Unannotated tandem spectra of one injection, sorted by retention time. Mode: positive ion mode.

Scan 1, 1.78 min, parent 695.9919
- 249.0560;48
- 249.0868;198
- 250.0879;92
- 255.9220;62
- 299.9450;53
- 323.1240;144
- 325.9313;69
- 340.1544;121
- 372.9728;44
- 374.9827;170
- 375.9860;44
- 402.9755;146
- 416.9976;220
- 435.0002;190
- 450.0277;79
- 466.0484;160
- 477.0208;118
- 500.8764;90
- 527.0742;70
- 528.0850;47
- 530.8794;71
- 531.8926;44
- 569.0838;53
- 604.9316;102
- 653.9854;130
- 677.9758;1000
- 678.9881;180
- 695.9879;999

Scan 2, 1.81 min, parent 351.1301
- 84.0793;76
- 106.0629;300
- 125.0626;45
- 143.0444;50
- 148.0780;252
- 176.0367;46
- 176.0688;256
- 177.0639;46
- 177.1025;43
- 193.0951;1000
- 194.1009;100
- 202.0936;43
- 212.0346;45
- 220.0881;42
- 220.1105;72
- 221.1232;43
- 222.0729;57
- 225.0994;55
- 229.0158;54
- 264.0953;234
- 265.0981;41
- 267.1305;97
- 292.0881;161
- 315.1506;63
- 328.9963;47
- 331.1364;42
- 333.1721;82
- 349.1758;47

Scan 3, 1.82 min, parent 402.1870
- 117.9634;76
- 131.0395;51
- 136.0376;169
- 136.0605;62
- 146.0581;53
- 166.0825;69
- 177.0439;62
- 180.0915;56
- 192.0626;147
- 210.0831;78
- 228.0944;56
- 238.0702;56
- 265.1188;58
- 266.8969;51
- 271.0616;78
- 283.1269;105
- 311.1207;626
- 312.1293;167
- 319.0602;49
- 327.2163;62
- 329.0945;53
- 329.1343;225
- 330.1363;85
- 347.1417;58
- 359.0702;51
- 359.1359;49
- 386.1787;73
- 402.1877;1000

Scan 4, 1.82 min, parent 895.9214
- 204.0527;100
- 274.1476;200
- 275.1467;95
- 276.1293;91
- 296.0489;84
- 298.9260;84
- 330.9661;86
- 339.9484;98
- 357.9542;227
- 374.9877;327
- 377.0804;86
- 402.1860;84
- 431.0076;98
- 449.0186;286
- 451.8259;160
- 484.8620;119
- 542.8984;153
- 560.9082;117
- 602.9187;189
- 626.7909;150
- 639.7560;93
- 656.7835;126
- 750.0048;117
- 803.8805;136
- 877.9147;387
- 878.9119;198
- 881.9210;91
- 895.9235;1000

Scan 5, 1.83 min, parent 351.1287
- 91.0560;47
- 106.0653;535
- 107.0727;72
- 117.0567;54
- 120.0792;85
- 123.0287;60
- 132.0417;49
- 133.0615;65
- 134.0674;65
- 148.0762;819
- 151.0705;51
- 175.1111;59
- 176.0689;341
- 180.7935;65
- 193.0958;1000
- 193.8536;57
- 194.1010;279
- 200.0404;55
- 255.1268;49
- 264.0957;378
- 265.0965;130
- 267.1329;147
- 289.1360;47
- 292.0916;313
- 334.1360;108
- 343.0626;62
- 349.1793;59
- 351.1242;99

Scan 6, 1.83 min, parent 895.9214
- 148.0951;188
- 163.0591;112
- 273.9386;156
- 274.1422;241
- 275.1388;137
- 301.9265;156
- 325.1059;159
- 326.9627;116
- 356.9731;122
- 357.9603;194
- 374.9851;316
- 413.8264;128
- 433.0173;112
- 437.0159;150
- 450.0233;112
- 451.8243;150
- 500.8751;194
- 528.8781;288
- 542.8946;219
- 560.8903;125
- 602.9032;328
- 626.7818;219
- 670.8157;156
- 728.0136;159
- 803.8949;247
- 877.9165;944
- 878.9003;409
- 895.9264;1000

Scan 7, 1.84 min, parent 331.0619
- 85.0849;42
- 87.0260;95
- 105.0362;48
- 106.9966;687
- 108.9946;42
- 110.0948;60
- 114.0561;108
- 115.0216;63
- 115.0635;223
- 136.0414;41
- 147.0994;45
- 148.0383;54
- 150.0574;447
- 152.0516;60
- 165.9936;38
- 180.0125;396
- 182.0092;107
- 183.0196;113
- 185.0146;48
- 199.0460;63
- 201.0453;177
- 211.9824;204
- 227.1246;56
- 227.1985;80
- 271.1393;39
- 287.1126;60
- 329.0642;1000
- 331.0607;143

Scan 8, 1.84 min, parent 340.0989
- 102.0373;109
- 105.9965;46
- 106.9979;231
- 113.0048;49
- 131.0154;87
- 135.0106;44
- 148.0421;507
- 159.0746;68
- 180.0125;73
- 182.0284;85
- 191.0465;127
- 205.0113;36
- 223.0201;489
- 224.0261;123
- 233.0804;43
- 234.0625;64
- 253.9726;39
- 259.0692;41
- 271.0622;41
- 277.0639;104
- 278.0518;110
- 294.0971;118
- 297.0984;92
- 306.0656;83
- 323.0200;39
- 323.0641;125
- 324.0345;55
- 340.1002;1000

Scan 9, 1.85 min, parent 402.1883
- 136.0404;103
- 137.0402;32
- 154.0798;31
- 164.0636;38
- 192.0631;96
- 210.0771;75
- 267.0946;36
- 270.1620;35
- 283.1287;62
- 293.1128;35
- 311.1237;1000
- 312.1181;72
- 313.1257;48
- 329.1315;276
- 330.1406;79
- 384.1695;31
- 402.1856;840

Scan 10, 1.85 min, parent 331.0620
- 87.0252;56
- 90.0362;52
- 106.9979;440
- 114.0525;129
- 115.0205;111
- 115.0380;46
- 115.0645;109
- 133.0303;130
- 148.0413;63
- 150.0574;644
- 152.0655;94
- 160.0398;60
- 180.0120;346
- 180.0813;63
- 182.0212;87
- 183.0223;59
- 190.2303;56
- 199.0430;108
- 200.0552;46
- 201.0470;161
- 211.9863;105
- 236.0242;50
- 285.9704;46
- 287.1125;163
- 288.1150;56
- 329.0641;1000
- 329.1043;73
- 331.0607;192

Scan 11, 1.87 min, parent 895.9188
- 201.0582;88
- 269.1012;93
- 276.1292;108
- 289.0968;98
- 301.9332;108
- 321.1134;103
- 340.0995;108
- 363.0948;164
- 374.9821;257
- 375.9844;105
- 418.0023;88
- 425.8176;95
- 449.0049;156
- 451.8354;125
- 455.4934;93
- 500.8748;95
- 528.8737;142
- 550.0419;93
- 560.9010;117
- 626.7758;156
- 639.7542;142
- 676.9556;144
- 730.8243;156
- 786.8479;100
- 803.8867;558
- 877.9058;658
- 878.9294;213
- 895.9188;1000

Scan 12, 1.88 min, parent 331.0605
- 75.0026;34
- 87.0254;49
- 106.9976;623
- 108.9934;75
- 114.0529;78
- 115.0226;34
- 115.0622;94
- 133.0321;176
- 148.0431;61
- 149.0436;64
- 150.0578;597
- 150.9696;69
- 151.0602;57
- 153.9629;39
- 180.0131;419
- 181.0212;47
- 182.0084;76
- 196.9514;46
- 199.0482;50
- 201.0473;155
- 206.0853;41
- 211.9856;164
- 213.9869;44
- 273.0543;38
- 287.1074;38
- 329.0152;56
- 329.0636;1000
- 331.0617;162

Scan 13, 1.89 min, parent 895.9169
- 272.0589;65
- 301.9275;76
- 325.1160;78
- 357.9502;95
- 374.9810;276
- 400.9958;65
- 412.9954;74
- 418.9908;87
- 449.0091;67
- 451.8291;64
- 455.8222;85
- 510.8553;64
- 528.8681;171
- 542.8929;341
- 548.0464;65
- 560.9118;101
- 573.9226;71
- 602.8990;80
- 626.7752;166
- 656.7820;125
- 670.7986;69
- 785.8629;76
- 787.8576;67
- 803.8757;387
- 804.8641;117
- 877.9152;742
- 878.9050;157
- 895.9254;1000

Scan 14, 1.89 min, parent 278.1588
- 84.0796;82
- 87.0300;210
- 120.0803;673
- 121.0852;131
- 132.0650;300
- 136.0766;67
- 140.1063;175
- 145.0727;257
- 154.1170;73
- 155.0773;90
- 156.1001;149
- 156.9923;67
- 161.0797;67
- 176.0882;73
- 190.0522;96
- 196.1297;73
- 214.1431;423
- 216.0817;79
- 231.8929;85
- 232.1496;134
- 242.1371;289
- 256.8279;67
- 260.1467;1000
- 261.0944;99
- 261.1473;216
- 262.1173;143
- 263.0271;82
- 276.1793;114

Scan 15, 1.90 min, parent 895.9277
- 117.0065;110
- 301.9323;120
- 325.1320;136
- 374.9797;471
- 375.0200;105
- 375.9873;128
- 431.0143;134
- 487.8436;136
- 498.8627;107
- 500.8828;165
- 509.0359;128
- 523.0674;113
- 529.8633;134
- 542.8895;191
- 551.0464;228
- 556.9022;107
- 579.7398;113
- 584.9036;157
- 602.9111;196
- 626.7753;215
- 675.9591;149
- 786.8396;152
- 803.8916;411
- 859.9277;120
- 877.9161;1000
- 878.9073;259
- 879.9304;141
- 895.9269;924

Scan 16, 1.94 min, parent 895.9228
- 284.9260;69
- 301.9325;125
- 356.9706;92
- 374.9864;305
- 375.9846;112
- 384.8422;87
- 431.0051;64
- 449.0220;121
- 451.8257;73
- 482.8626;69
- 498.8624;71
- 500.8831;76
- 510.8654;71
- 522.0698;67
- 528.8810;107
- 542.8810;153
- 560.9073;129
- 573.9517;90
- 626.7725;226
- 656.7899;73
- 676.9555;69
- 730.8231;64
- 786.8471;94
- 803.8709;324
- 804.8693;122
- 877.9174;613
- 878.9243;166
- 895.9261;1000

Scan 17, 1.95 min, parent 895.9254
- 231.0755;69
- 300.9423;77
- 301.9300;106
- 321.1064;87
- 357.9564;83
- 359.9741;112
- 374.9799;152
- 384.8474;78
- 449.0215;227
- 450.0170;81
- 451.8281;70
- 469.8385;146
- 510.8609;96
- 523.0524;74
- 528.8738;120
- 557.9161;74
- 560.8878;95
- 575.9210;84
- 584.8987;119
- 602.9130;122
- 626.7758;324
- 656.7827;138
- 676.9706;112
- 803.8796;516
- 804.8796;159
- 877.9113;824
- 878.9097;266
- 895.9235;1000

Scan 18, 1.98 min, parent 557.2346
- 106.0637;169
- 146.0589;32
- 149.0756;33
- 150.0681;30
- 150.0919;268
- 151.0944;44
- 178.0840;177
- 188.0733;134
- 193.0956;77
- 195.1124;956
- 196.1185;96
- 205.0922;58
- 221.0936;82
- 248.1037;30
- 264.0959;133
- 291.1447;45
- 292.0930;121
- 293.1007;39
- 351.1260;49
- 353.1455;1000
- 354.1461;127
- 355.1616;55

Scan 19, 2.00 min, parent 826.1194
- 146.0589;44
- 188.0700;244
- 205.0970;262
- 540.0021;73
- 622.0301;1000
- 623.0307;171

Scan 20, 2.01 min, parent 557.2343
- 106.0644;97
- 150.0905;170
- 178.0858;145
- 188.0704;79
- 195.1114;715
- 196.1138;73
- 205.0947;78
- 264.0973;82
- 291.1472;30
- 292.0893;98
- 335.1324;36
- 351.1290;53
- 353.1448;1000
- 354.1476;144

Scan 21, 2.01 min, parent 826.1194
- 146.0597;60
- 188.0703;295
- 189.0741;54
- 205.0957;344
- 206.0980;54
- 475.9937;31
- 540.0052;76
- 558.0198;39
- 622.0281;1000
- 623.0344;147

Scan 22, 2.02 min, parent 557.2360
- 106.0643;42
- 150.0898;241
- 178.0852;163
- 188.0698;42
- 195.1118;746
- 196.1146;120
- 205.0965;69
- 221.0896;37
- 248.1041;33
- 264.0967;87
- 291.1432;32
- 292.0912;94
- 335.1348;35
- 353.1452;1000
- 354.1473;214

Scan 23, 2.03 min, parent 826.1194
- 146.0557;42
- 188.0695;220
- 189.0724;36
- 205.0965;260
- 206.0995;36
- 540.0054;74
- 622.0289;1000
- 623.0286;155

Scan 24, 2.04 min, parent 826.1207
- 146.0596;47
- 188.0688;262
- 205.0970;295
- 477.9867;31
- 540.0046;66
- 622.0277;1000
- 623.0284;112

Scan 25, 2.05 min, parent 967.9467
- 205.0948;47
- 321.1081;51
- 374.9832;128
- 431.0151;41
- 449.0200;30
- 451.8262;89
- 458.8884;42
- 484.8588;33
- 500.8821;116
- 501.8838;31
- 542.8841;35
- 560.8964;50
- 575.9244;42
- 591.9421;39
- 602.9099;84
- 626.7752;40
- 639.7550;33
- 652.9734;55
- 656.7852;90
- 803.8829;349
- 804.8698;64
- 805.8862;47
- 821.8898;1000
- 822.8898;133
- 823.8914;47

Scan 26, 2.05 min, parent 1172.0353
- 188.0697;353
- 189.0712;42
- 205.0950;189
- 206.0974;63
- 321.1101;43
- 353.1390;58
- 374.9829;85
- 449.0219;107
- 451.8270;41
- 466.0398;40
- 500.8798;87
- 501.8874;57
- 542.8867;41
- 543.8847;41
- 560.8945;82
- 591.9434;99
- 592.9474;40
- 602.9084;133
- 626.7775;62
- 639.7635;59
- 652.9823;80
- 656.7802;55
- 730.8251;147
- 803.8803;394
- 804.8812;175
- 821.8903;1000
- 822.8869;120
- 1172.0380;188

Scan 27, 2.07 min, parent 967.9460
- 374.9810;165
- 435.0119;43
- 449.0247;101
- 466.0435;51
- 500.8777;132
- 501.8869;48
- 528.8795;46
- 542.8945;70
- 560.8950;61
- 575.9269;36
- 591.9367;41
- 602.9180;144
- 626.7742;78
- 639.7653;52
- 652.7805;31
- 652.9590;51
- 656.7905;77
- 730.8221;108
- 779.8806;46
- 803.8747;406
- 804.8834;92
- 821.8904;1000
- 822.8917;304
- 823.8875;58

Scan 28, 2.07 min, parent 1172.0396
- 146.0582;126
- 188.0711;408
- 205.0965;128
- 374.9735;51
- 412.9996;56
- 449.0171;99
- 466.0450;107
- 500.8729;61
- 542.8870;51
- 543.8946;57
- 560.9000;83
- 575.9135;70
- 602.9115;222
- 607.1960;49
- 652.7731;80
- 652.9596;75
- 670.8021;67
- 730.8306;104
- 803.8123;68
- 803.8726;369
- 804.8879;91
- 821.8893;1000
- 822.8752;197
- 822.9022;175
- 967.9331;84
- 968.9543;88
- 989.9149;71
- 1172.0310;140

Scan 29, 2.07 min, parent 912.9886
- 117.0117;124
- 145.0072;38
- 186.0327;1000
- 187.0354;86
- 188.0273;92
- 197.0849;37
- 279.0607;40
- 304.0551;66
- 314.1006;41
- 342.0848;45
- 353.1498;54
- 382.1053;44
- 442.1053;42
- 477.9368;62
- 485.8091;34
- 533.1180;40
- 560.9153;71
- 603.9505;59
- 613.1617;47
- 650.9356;35
- 656.7768;44
- 676.9448;34
- 815.0525;51
- 844.8621;44
- 878.4095;52
- 895.9192;49
- 911.1470;38
- 912.9883;376

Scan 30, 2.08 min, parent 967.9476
- 301.9286;40
- 357.9555;31
- 374.9813;157
- 449.0199;111
- 500.8802;99
- 528.8776;56
- 542.8917;34
- 560.9040;33
- 575.9159;35
- 602.9113;102
- 626.7748;59
- 639.7608;42
- 652.9736;55
- 656.7915;41
- 730.8268;51
- 803.8765;353
- 804.8828;87
- 821.8889;1000
- 822.8934;204
- 823.8839;32

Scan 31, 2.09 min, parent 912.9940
- 117.0100;90
- 120.0100;88
- 178.0792;70
- 186.0314;1000
- 187.0398;165
- 188.0513;65
- 188.0737;73
- 205.0970;270
- 248.0779;75
- 255.1044;80
- 286.1405;95
- 330.1247;80
- 369.1297;78
- 400.1542;70
- 439.4540;62
- 444.1653;90
- 545.2481;62
- 592.6263;68
- 625.8890;65
- 637.1353;70
- 775.8704;68
- 786.6793;70
- 803.8779;80
- 841.4764;85
- 878.7692;70
- 895.9309;117
- 909.0221;70
- 912.9921;785

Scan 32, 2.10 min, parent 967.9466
- 357.9542;41
- 374.9835;97
- 449.0183;83
- 466.0535;42
- 500.8825;69
- 528.8737;50
- 542.8868;46
- 560.8977;71
- 575.9144;30
- 602.9154;112
- 626.7794;65
- 652.7878;31
- 652.9735;46
- 656.7855;64
- 730.8214;49
- 803.8748;265
- 804.8801;49
- 821.8885;1000
- 822.8889;183
- 823.8938;39

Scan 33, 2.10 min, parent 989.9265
- 230.0456;68
- 255.8957;82
- 313.0815;73
- 331.9783;63
- 393.0103;73
- 393.4508;73
- 450.0244;70
- 482.0412;63
- 503.4552;90
- 528.8777;194
- 542.8892;65
- 575.9207;80
- 602.8990;327
- 639.7497;87
- 672.1335;70
- 678.4685;65
- 728.8150;80
- 748.9680;97
- 821.8886;162
- 822.8910;94
- 840.8551;109
- 843.8693;366
- 850.7144;80
- 859.4543;73
- 923.4189;73
- 986.9241;223
- 987.4681;68
- 989.9317;1000

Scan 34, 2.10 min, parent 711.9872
- 145.0944;89
- 226.1322;120
- 265.1057;103
- 286.0554;96
- 293.0900;103
- 321.1092;514
- 322.1137;96
- 352.1341;92
- 370.8971;92
- 381.2134;120
- 392.1381;96
- 402.9726;137
- 448.0138;294
- 456.9904;134
- 484.2255;99
- 496.1547;96
- 500.8805;202
- 560.9017;233
- 598.9220;164
- 602.9185;243
- 621.9528;140
- 636.9980;110
- 660.5015;103
- 675.9709;147
- 693.9706;1000
- 694.9883;103
- 698.5068;99
- 709.2949;103

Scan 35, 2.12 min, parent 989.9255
- 196.8714;75
- 300.9891;87
- 301.9234;102
- 312.1293;78
- 326.1153;120
- 329.0112;75
- 387.0142;81
- 388.9470;78
- 413.8148;75
- 433.1417;90
- 461.9639;129
- 501.8819;72
- 548.0530;72
- 585.1432;87
- 598.0298;87
- 615.2725;75
- 652.9604;90
- 655.1904;99
- 744.8679;78
- 754.7961;84
- 803.8657;123
- 821.8767;189
- 843.8712;336
- 844.8893;90
- 949.9125;87
- 986.9243;108
- 987.9324;99
- 989.9231;1000

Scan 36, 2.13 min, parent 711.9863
- 187.0810;125
- 235.1188;106
- 249.0803;192
- 321.1086;1000
- 322.1087;474
- 325.1003;112
- 349.1132;112
- 361.1621;109
- 395.2543;122
- 403.9789;103
- 432.9872;128
- 441.8695;99
- 448.0051;192
- 500.8842;253
- 530.8847;160
- 548.0575;125
- 561.9875;103
- 591.9540;240
- 602.9126;218
- 603.9255;138
- 612.7093;112
- 634.9426;128
- 651.9581;131
- 662.5858;119
- 675.9680;135
- 693.9175;122
- 693.9777;535
- 709.9709;135

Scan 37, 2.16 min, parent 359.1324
- 95.0839;89
- 121.0720;240
- 135.0573;101
- 136.0767;89
- 137.0238;108
- 139.0824;108
- 143.0676;92
- 154.0893;95
- 158.0620;114
- 164.1033;92
- 165.0655;104
- 175.0649;108
- 185.0512;364
- 188.0468;101
- 191.9519;117
- 199.0492;1000
- 200.0456;89
- 206.1221;89
- 225.1258;89
- 228.1012;161
- 241.0368;89
- 287.1427;301
- 288.1542;127
- 308.1046;117
- 315.1393;215
- 343.1415;92
- 343.1857;117
- 357.1436;98

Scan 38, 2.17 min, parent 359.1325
- 84.0794;98
- 97.0261;88
- 121.0708;549
- 129.0538;98
- 132.0632;88
- 142.0297;91
- 173.0898;101
- 176.0122;98
- 181.0657;98
- 184.0461;177
- 185.0487;530
- 189.0851;91
- 193.0885;82
- 197.0907;210
- 199.0464;1000
- 200.0527;223
- 209.1277;91
- 211.1138;119
- 217.0540;186
- 221.1095;91
- 226.0954;116
- 240.0665;128
- 245.1571;88
- 287.1413;369
- 288.1514;140
- 315.0894;104
- 315.1431;625
- 321.1361;98

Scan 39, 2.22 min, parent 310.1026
- 79.0529;34
- 88.0447;35
- 106.0648;244
- 107.0513;87
- 107.0670;48
- 113.1017;38
- 118.0849;34
- 120.0783;37
- 133.0596;217
- 135.0434;864
- 136.0471;105
- 147.1177;34
- 152.0693;1000
- 153.0762;103
- 159.0370;64
- 186.0714;35
- 195.1161;58
- 207.1092;38
- 235.1061;41
- 258.0243;46
- 262.0731;47
- 263.0435;41
- 264.1021;94
- 265.1136;40
- 266.1388;65
- 276.0911;59
- 308.1786;60
- 310.1002;45

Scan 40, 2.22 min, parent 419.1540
- 86.0945;228
- 106.0637;84
- 132.0660;265
- 135.0458;66
- 139.0830;116
- 173.0602;70
- 215.1013;80
- 217.0405;84
- 220.0571;64
- 226.0754;70
- 241.0608;202
- 242.0641;116
- 248.1059;88
- 258.1442;78
- 259.0693;1000
- 270.1202;78
- 311.1460;84
- 321.1286;90
- 329.1584;343
- 347.1655;102
- 348.1694;82
- 349.1261;88
- 357.1484;603
- 358.1673;74
- 375.1640;878
- 376.1644;156
- 417.2125;208
- 419.1525;92

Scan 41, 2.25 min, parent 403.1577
- 139.0845;33
- 195.1106;33
- 217.0956;86
- 241.0573;76
- 243.0720;1000
- 244.0766;168
- 261.0829;44
- 329.1591;52
- 331.1743;339
- 332.1790;52
- 359.1693;479
- 360.1745;89
- 401.2120;33
- 403.1526;72

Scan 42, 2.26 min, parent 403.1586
- 121.0724;76
- 217.0954;60
- 241.0548;34
- 243.0727;1000
- 244.0758;103
- 331.1724;364
- 332.1741;54
- 359.1679;399
- 360.1675;55

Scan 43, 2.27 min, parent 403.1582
- 121.0700;38
- 139.0830;52
- 217.0965;88
- 243.0720;1000
- 244.0773;168
- 331.1748;395
- 332.1762;47
- 341.1604;68
- 359.1696;485
- 360.1687;38
- 403.1619;63

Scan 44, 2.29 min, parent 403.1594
- 121.0716;36
- 217.0954;62
- 243.0727;1000
- 244.0784;121
- 245.0769;39
- 331.1713;329
- 332.1736;50
- 359.1674;428
- 360.1708;94
- 403.1590;65

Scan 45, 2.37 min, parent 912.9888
- 117.0110;121
- 145.0064;46
- 186.0325;1000
- 187.0356;48
- 188.0269;74
- 912.9888;583

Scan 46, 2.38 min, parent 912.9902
- 117.0106;124
- 145.0058;69
- 186.0325;1000
- 187.0341;76
- 188.0296;53
- 912.9880;640

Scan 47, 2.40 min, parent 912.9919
- 117.0108;134
- 120.0108;40
- 145.0052;59
- 186.0324;1000
- 187.0354;95
- 188.0295;65
- 912.9928;724

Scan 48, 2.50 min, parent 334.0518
- 116.0265;14
- 130.0666;13
- 140.0266;60
- 186.0159;50
- 232.0293;20
- 242.0417;88
- 244.0227;15
- 275.1090;15
- 288.0456;429
- 289.0491;48
- 290.0422;31
- 334.0523;1000

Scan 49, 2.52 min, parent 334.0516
- 84.9610;25
- 87.0380;18
- 95.0481;20
- 128.0411;18
- 138.0892;22
- 140.0279;46
- 142.0405;19
- 154.0421;18
- 157.0758;32
- 158.1144;32
- 180.0609;18
- 180.1033;21
- 186.0148;104
- 187.0150;26
- 188.0913;18
- 192.0693;19
- 215.1152;21
- 232.2709;18
- 242.0420;100
- 243.0384;26
- 256.0592;24
- 278.1531;21
- 288.0459;592
- 289.0479;61
- 290.0444;41
- 290.2908;18
- 314.9699;25
- 334.0518;1000

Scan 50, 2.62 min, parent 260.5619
- 75.0270;805
- 82.0632;361
- 106.0614;237
- 116.0714;639
- 120.0825;278
- 125.0008;284
- 130.0621;314
- 132.0807;355
- 136.0709;243
- 142.0304;260
- 147.0914;763
- 157.0767;929
- 160.0406;385
- 161.0609;373
- 168.0716;491
- 171.0060;373
- 177.0749;473
- 182.0618;568
- 185.0502;385
- 188.0341;320
- 192.0293;308
- 195.0829;343
- 204.0563;1000
- 204.1111;414
- 208.0223;296
- 209.0856;249
- 225.0668;627
- 248.0713;296

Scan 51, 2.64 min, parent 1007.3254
- 174.0574;82
- 175.0854;69
- 191.0842;56
- 220.1065;56
- 248.1019;38
- 264.0968;37
- 279.1162;31
- 307.1104;86
- 324.1371;511
- 325.1400;96
- 350.1157;82
- 438.1788;83
- 482.1710;1000
- 483.1715;242
- 484.1718;67
- 526.1622;59

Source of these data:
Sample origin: Homo sapiens
Acquired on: maXis impact HD
Sample: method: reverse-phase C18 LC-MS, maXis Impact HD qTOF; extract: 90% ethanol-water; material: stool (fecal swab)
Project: American Gut Phase 1 - Metabolomics
